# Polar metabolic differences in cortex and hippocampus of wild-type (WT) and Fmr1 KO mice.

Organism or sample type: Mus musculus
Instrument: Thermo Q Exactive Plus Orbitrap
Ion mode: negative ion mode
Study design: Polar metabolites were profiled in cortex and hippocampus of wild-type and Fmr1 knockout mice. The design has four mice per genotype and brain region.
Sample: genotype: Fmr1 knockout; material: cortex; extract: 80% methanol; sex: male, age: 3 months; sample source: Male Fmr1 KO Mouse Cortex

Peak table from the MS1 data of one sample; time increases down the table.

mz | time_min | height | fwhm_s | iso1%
234.913 | 10.10 | 1.4e5 | 12 | -
226.996 | 10.10 | 1.1e5 | 12 | -
159.029 | 10.10 | 1.1e5 | 16 | -
205.052 | 10.10 | 7.8e4 | 16 | -
397.068 | 10.10 | 5.1e4 | 10 | -
390.116 | 10.10 | 4.3e4 | 9 | -
372.052 | 10.10 | 4.2e4 | 4 | -
236.988 | 10.10 | 4.1e4 | 16 | -
221.012 | 10.10 | 3.5e4 | 10 | -
359.120 | 10.11 | 1.7e5 | 11 | -
593.124 | 10.11 | 8.2e4 | 10 | -
653.050 | 10.11 | 5.6e4 | 20 | 37
366.109 | 10.11 | 4.4e4 | 11 | -
685.007 | 10.11 | 4.2e4 | 23 | -
288.080 | 10.11 | 3.5e4 | 6 | -
503.092 | 10.13 | 3.0e5 | 14 | -
473.082 | 10.13 | 2.6e5 | 15 | -
141.018 | 10.13 | 2.1e5 | 16 | -
317.099 | 10.13 | 1.7e5 | 15 | -
162.048 | 10.13 | 1.2e5 | 20 | -
97.028 | 10.13 | 7.5e4 | 21 | -
362.996 | 10.13 | 6.8e4 | 7 | -
422.088 | 10.13 | 5.1e4 | 17 | -
175.946 | 10.13 | 5.0e4 | 13 | -
314.019 | 10.13 | 4.4e4 | 20 | -
444.091 | 10.13 | 1.0e5 | 14 | -
623.134 | 10.13 | 6.7e4 | 10 | -
643.026 | 10.13 | 5.2e4 | 13 | -
531.088 | 10.13 | 4.6e4 | 9 | -
280.013 | 10.13 | 4.2e4 | 11 | -
394.067 | 10.15 | 3.0e5 | 12 | -
189.051 | 10.15 | 2.3e5 | 19 | -
214.035 | 10.15 | 1.2e5 | 14 | -
328.937 | 10.15 | 1.1e5 | 21 | -
179.049 | 10.15 | 1.0e5 | 6 | -
286.070 | 10.15 | 1.0e5 | 13 | -
668.148 | 10.15 | 9.8e4 | 9 | -
219.036 | 10.15 | 8.8e4 | 10 | -
211.001 | 10.15 | 8.6e4 | 14 | -
345.040 | 10.15 | 6.6e4 | 28 | -
